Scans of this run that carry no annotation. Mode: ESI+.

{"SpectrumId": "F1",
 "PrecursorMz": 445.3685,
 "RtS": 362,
 "x": [59.0644,401.9275,427.3604,428.3658,429.0825,445.3691],
 "h": [72,28,28,28,28,100]}

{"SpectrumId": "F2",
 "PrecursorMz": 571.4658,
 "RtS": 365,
 "x": [562.9045,571.4681],
 "h": [100,100]}

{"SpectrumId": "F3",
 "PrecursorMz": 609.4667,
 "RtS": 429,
 "x": [609.3671,609.4265,609.4404,609.4578,609.4648,609.4753,609.4857,609.4962,609.5101,609.5172,609.5276,609.7369,609.8032,609.8834],
 "h": [6,9,24,100,55,54,45,12,9,6,6,3,3,3]}

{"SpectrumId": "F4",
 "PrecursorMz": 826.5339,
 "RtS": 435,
 "x": [187.1329,447.0008,531.3907,549.4717,596.7582,704.8096,706.8817,713.1803,722.3976,735.4778,735.9952,739.2147,743.6543,826.5235,826.5356],
 "h": [6,6,6,11,6,6,6,6,6,6,6,6,6,100,95]}

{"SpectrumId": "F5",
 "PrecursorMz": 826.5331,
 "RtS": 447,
 "x": [549.4652,549.4785,549.4851,549.4917,677.5686,809.5032,809.5595,826.5277,826.5440],
 "h": [11,14,11,16,5,14,5,100,53]}

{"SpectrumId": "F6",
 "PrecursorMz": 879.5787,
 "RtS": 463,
 "x": [602.5005,602.5179,602.5317,862.5542,862.5667,879.5674,879.5758,879.5842],
 "h": [49,49,55,61,49,89,63,100]}

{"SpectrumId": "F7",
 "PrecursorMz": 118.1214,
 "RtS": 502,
 "x": [58.0655,59.0831,72.0823,86.0949,86.0976,86.1002,86.1028,101.1182,101.1224,101.1253,118.1216],
 "h": [16,8,8,28,24,24,16,12,16,16,100]}

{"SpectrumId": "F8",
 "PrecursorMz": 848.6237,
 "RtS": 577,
 "x": [784.5738,784.5976,790.5452,790.5571,790.5730,790.5889,848.6245,848.6328],
 "h": [28,28,23,40,91,51,100,82]}

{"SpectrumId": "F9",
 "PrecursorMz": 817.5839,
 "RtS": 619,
 "x": [758.4976,758.5520,759.5485,817.5725,817.5806,817.5887],
 "h": [3,5,3,57,63,100]}

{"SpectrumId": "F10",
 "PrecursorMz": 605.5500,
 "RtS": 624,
 "x": [59.0669,191.1284,192.2120,371.2774,546.3466,561.9182,594.5720,603.5667,603.6534,605.5433,605.5538],
 "h": [5,5,5,5,5,5,5,5,5,100,84]}

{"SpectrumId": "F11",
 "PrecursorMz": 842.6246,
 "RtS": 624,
 "x": [784.5494,784.5851,784.5969,784.6088,784.6167,795.6017,842.6129,842.6252,842.6334],
 "h": [18,50,32,26,16,13,55,100,77]}

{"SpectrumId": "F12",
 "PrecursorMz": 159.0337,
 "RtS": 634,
 "x": [54.9906,98.9758,99.9749,159.0310,159.0363],
 "h": [8,100,8,32,24]}

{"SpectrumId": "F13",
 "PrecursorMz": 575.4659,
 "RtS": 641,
 "x": [59.0646,329.2034,515.4164,575.4656,575.4724],
 "h": [28,5,9,100,71]}

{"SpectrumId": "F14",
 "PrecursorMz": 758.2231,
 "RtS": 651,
 "x": [734.5435,756.5713,758.2278],
 "h": [51,33,100]}

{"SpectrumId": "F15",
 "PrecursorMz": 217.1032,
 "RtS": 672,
 "x": [98.9731,111.1175,157.0312,158.0083,158.0119,158.0154,173.0819,175.9919,217.1025],
 "h": [10,10,10,26,21,21,10,10,100]}

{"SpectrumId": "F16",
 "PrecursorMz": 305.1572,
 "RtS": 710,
 "x": [59.0700,84.0852,199.1688,200.1730,222.0851,222.9746,233.1712,235.1256,244.8874,245.0245,257.2239,305.1547,305.1597],
 "h": [4,4,4,8,4,4,4,4,4,4,4,100,80]}

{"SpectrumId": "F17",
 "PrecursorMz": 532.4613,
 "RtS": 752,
 "x": [329.2086,329.2163,329.2214,515.3847,515.3975,515.4071,515.4167,515.4328,532.4630],
 "h": [18,15,12,19,56,100,69,31,21]}

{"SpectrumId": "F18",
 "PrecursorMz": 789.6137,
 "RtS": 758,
 "x": [90.9960,391.2488,727.8908,729.6797,729.7560,729.9889,737.2292,745.8707,745.9131,758.7832,759.6591,767.7258,789.6147],
 "h": [5,5,5,5,5,5,5,5,5,5,5,5,100]}

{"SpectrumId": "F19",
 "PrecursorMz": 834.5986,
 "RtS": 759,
 "x": [444.4146,774.5293,775.4182,776.6187,783.8725,790.7587,791.1879,802.7549,834.5931],
 "h": [5,5,5,5,5,5,5,5,100]}

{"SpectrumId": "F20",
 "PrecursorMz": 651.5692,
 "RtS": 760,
 "x": [58.8874,59.0643,503.8668,515.1693,529.8964,563.9020,575.3536,581.7256,586.8622,651.5702,651.5774],
 "h": [4,17,4,4,4,4,4,4,4,58,100]}

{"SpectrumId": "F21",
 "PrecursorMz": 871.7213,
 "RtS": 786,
 "x": [813.6278,813.6682,813.6843,871.7120,871.7203,871.7328],
 "h": [37,90,47,74,63,100]}

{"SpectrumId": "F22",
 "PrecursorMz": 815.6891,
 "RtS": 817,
 "x": [184.0707,711.8491,815.6815],
 "h": [4,7,100]}

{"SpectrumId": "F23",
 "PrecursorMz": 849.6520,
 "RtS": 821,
 "x": [104.1205,847.0192,849.6447],
 "h": [2,4,100]}

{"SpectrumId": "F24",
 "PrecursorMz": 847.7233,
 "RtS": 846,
 "x": [788.6655,789.6459,789.6538,789.6617,789.6697,789.6935,789.7134,847.7133,847.7256,847.7338],
 "h": [19,62,56,83,86,64,20,100,58,63]}

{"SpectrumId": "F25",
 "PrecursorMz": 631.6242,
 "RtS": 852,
 "x": [264.2621,573.5128,613.6021,631.6238,631.6309],
 "h": [5,11,11,61,100]}

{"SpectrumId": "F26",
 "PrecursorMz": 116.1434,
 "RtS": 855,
 "x": [72.0823,74.0983,116.1428],
 "h": [1,15,100]}

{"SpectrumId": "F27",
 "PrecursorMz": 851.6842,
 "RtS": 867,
 "x": [178.1174,809.6583,851.6793,851.6917],
 "h": [5,9,100,100]}

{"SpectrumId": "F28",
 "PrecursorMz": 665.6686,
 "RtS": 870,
 "x": [59.0634,647.6140,665.6655],
 "h": [19,9,100]}

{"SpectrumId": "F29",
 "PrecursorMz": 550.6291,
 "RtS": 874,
 "x": [132.1377,533.8885,550.6216,550.6282],
 "h": [3,5,100,67]}

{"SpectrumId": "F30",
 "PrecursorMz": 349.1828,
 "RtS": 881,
 "x": [83.0543,307.1691,349.1855],
 "h": [3,6,100]}

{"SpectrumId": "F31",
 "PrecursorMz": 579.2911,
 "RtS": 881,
 "x": [301.1323,301.1371,301.1445,458.7930,579.2949],
 "h": [33,79,100,8,21]}

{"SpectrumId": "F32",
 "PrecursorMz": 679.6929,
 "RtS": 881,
 "x": [59.0622,679.6877,679.7024],
 "h": [13,100,73]}

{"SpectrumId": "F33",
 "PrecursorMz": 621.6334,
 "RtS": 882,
 "x": [56.0558,621.6246,621.6317,621.6387],
 "h": [5,58,53,100]}

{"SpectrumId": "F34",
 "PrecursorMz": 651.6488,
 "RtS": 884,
 "x": [633.6104,633.6246,633.6424,651.6437,651.6545],
 "h": [10,20,25,100,81]}

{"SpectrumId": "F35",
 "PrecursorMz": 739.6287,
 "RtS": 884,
 "x": [59.0612,739.6228,739.6381],
 "h": [5,100,84]}

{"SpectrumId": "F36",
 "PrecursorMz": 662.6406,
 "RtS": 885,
 "x": [632.5073,644.5998,644.6070,644.6141,644.6213,644.6393,644.6464,644.6572,645.4323,662.6313,662.6387,662.6495],
 "h": [7,16,45,55,58,71,35,32,7,100,72,49]}

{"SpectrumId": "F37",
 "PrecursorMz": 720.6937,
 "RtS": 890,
 "x": [59.0591,59.0634,720.6942,720.7018],
 "h": [3,6,60,100]}

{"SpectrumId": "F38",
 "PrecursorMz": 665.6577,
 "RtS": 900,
 "x": [647.5595,647.6242,647.6314,647.6386,647.6458,647.6530,647.6638,647.6746,647.6818,647.6889,665.6503,665.6649],
 "h": [13,47,100,72,63,99,65,28,21,13,79,70]}

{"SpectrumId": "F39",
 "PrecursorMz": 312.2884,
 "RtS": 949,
 "x": [245.2192,252.1058,263.2296,263.2387,295.2505,295.2602,295.2675,312.2845,312.2920],
 "h": [16,10,13,20,13,10,13,100,86]}

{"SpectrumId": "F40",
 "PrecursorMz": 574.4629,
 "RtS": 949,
 "x": [59.0602,59.0667,102.1308,181.0813,252.2561,264.0348,265.9576,275.2307,279.1590,412.9152,574.4635],
 "h": [23,38,8,8,8,8,8,15,8,8,100]}

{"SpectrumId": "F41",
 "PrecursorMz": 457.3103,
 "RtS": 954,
 "x": [59.0644,399.2439,457.3094],
 "h": [25,16,100]}

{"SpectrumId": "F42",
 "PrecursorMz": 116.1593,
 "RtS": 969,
 "x": [72.0833,74.0993],
 "h": [7,100]}

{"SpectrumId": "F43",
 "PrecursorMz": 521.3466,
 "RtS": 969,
 "x": [463.2686,463.2777,463.2869,463.2960,463.3021,463.3081,463.3203,521.3395,521.3491],
 "h": [14,45,100,100,93,76,31,34,34]}

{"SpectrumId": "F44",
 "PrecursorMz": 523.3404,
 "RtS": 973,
 "x": [465.2139,465.2749,465.2840,465.2932,465.2993,465.3084,523.3384,523.3448],
 "h": [10,31,42,100,63,42,26,21]}

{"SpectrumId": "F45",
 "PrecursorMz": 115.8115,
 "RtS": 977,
 "x": [74.0994],
 "h": [100]}

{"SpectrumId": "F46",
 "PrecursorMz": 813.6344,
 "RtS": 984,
 "x": [813.3408,813.3931,813.4818,813.5704,813.5987,813.6068,813.6269,813.6349,813.6430,813.6511,813.6672,813.6793,813.6873,813.6954,813.7196,813.7800,813.8889,814.1146],
 "h": [10,10,10,30,20,35,45,95,80,65,90,75,60,100,40,15,10,15]}

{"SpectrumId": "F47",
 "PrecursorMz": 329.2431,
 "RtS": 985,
 "x": [98.9854,174.9902,176.9883,251.0078,252.9927,252.9972,329.2474],
 "h": [19,29,14,14,24,38,100]}

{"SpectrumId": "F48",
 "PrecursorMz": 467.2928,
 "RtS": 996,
 "x": [183.0235,409.1655,467.2944],
 "h": [15,11,100]}

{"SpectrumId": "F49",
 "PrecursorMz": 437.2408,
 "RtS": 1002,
 "x": [181.0240,377.1428,377.1812,377.2031,379.2062,437.2364,437.2452],
 "h": [17,11,11,11,11,83,100]}

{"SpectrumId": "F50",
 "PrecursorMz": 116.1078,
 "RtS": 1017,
 "x": [72.0809,74.0992],
 "h": [5,100]}

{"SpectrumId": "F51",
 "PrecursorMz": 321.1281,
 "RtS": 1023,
 "x": [80.9495,238.9669,262.9817,321.1297],
 "h": [3,6,10,100]}

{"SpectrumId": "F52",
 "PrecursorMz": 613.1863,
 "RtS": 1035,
 "x": [613.0035,613.1539,613.1644,613.1714,613.1819,613.1959,613.3184,613.3569,613.3813,613.4409,613.4583,613.4793,613.5003,613.5108],
 "h": [15,37,42,47,100,63,21,32,27,21,32,32,27,15]}

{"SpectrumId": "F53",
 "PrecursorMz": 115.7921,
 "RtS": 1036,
 "x": [72.0810,74.0981],
 "h": [5,100]}

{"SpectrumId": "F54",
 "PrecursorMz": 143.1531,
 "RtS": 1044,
 "x": [57.0874,59.0631,59.0675,84.0784,84.0822,100.1171,101.0112,101.1078,102.0947,143.1520,143.1554],
 "h": [9,28,18,18,54,18,18,28,18,82,100]}

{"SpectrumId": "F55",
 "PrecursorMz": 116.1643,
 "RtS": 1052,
 "x": [72.0819,74.0991],
 "h": [5,100]}

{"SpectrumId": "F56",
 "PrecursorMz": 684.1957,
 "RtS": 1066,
 "x": [233.0524,355.0772,684.1868,684.1979],
 "h": [5,10,100,95]}

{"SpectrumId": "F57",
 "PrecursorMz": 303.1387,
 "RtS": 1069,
 "x": [69.0768,181.0240,285.9440,303.1415],
 "h": [8,15,15,100]}

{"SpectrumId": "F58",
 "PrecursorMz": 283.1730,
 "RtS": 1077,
 "x": [84.0826,88.1084,89.0565,133.0817,157.1355,164.9161,171.1040,173.1467,177.1049,223.1118,255.1479,265.1794,265.2047,283.1700],
 "h": [5,5,9,14,5,5,5,5,9,9,5,5,5,100]}

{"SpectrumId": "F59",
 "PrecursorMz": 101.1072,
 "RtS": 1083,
 "x": [59.0504,59.0591,59.0634,59.0678,60.0469,60.0710,83.0043,101.1067,101.1096],
 "h": [4,14,22,18,4,4,4,100,77]}

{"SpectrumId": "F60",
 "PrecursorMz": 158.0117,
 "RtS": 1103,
 "x": [54.9841,54.9904,81.9648,97.9927,98.9770,140.0019,158.0114,158.0150],
 "h": [4,13,9,8,100,8,91,87]}

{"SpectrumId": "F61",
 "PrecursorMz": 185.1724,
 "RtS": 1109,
 "x": [57.0383,84.0836,126.0872,144.0511,167.1039,170.0868,170.1237,185.1686],
 "h": [24,100,49,49,49,24,24,100]}

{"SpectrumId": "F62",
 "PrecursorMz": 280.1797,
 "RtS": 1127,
 "x": [149.0231,149.0265,150.0251,150.0286,150.0321,205.0801,205.0841,206.0849,206.0971],
 "h": [79,62,100,59,36,13,23,67,21]}

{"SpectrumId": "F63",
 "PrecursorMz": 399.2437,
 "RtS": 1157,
 "x": [59.0611,59.0655,59.0698,399.2456],
 "h": [77,77,45,100]}

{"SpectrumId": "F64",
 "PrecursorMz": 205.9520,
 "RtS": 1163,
 "x": [116.0544,145.9194,146.9161,149.0214,149.0266,150.0235,150.0287,205.9533],
 "h": [13,9,100,31,47,47,69,35]}

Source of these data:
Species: Homo sapiens
Preparation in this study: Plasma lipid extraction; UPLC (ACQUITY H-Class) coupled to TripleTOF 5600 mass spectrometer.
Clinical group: cervical cancer
Material: plasma
Data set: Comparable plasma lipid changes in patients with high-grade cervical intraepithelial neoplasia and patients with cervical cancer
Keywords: Cervical cancer, Lipid metabolism
Repository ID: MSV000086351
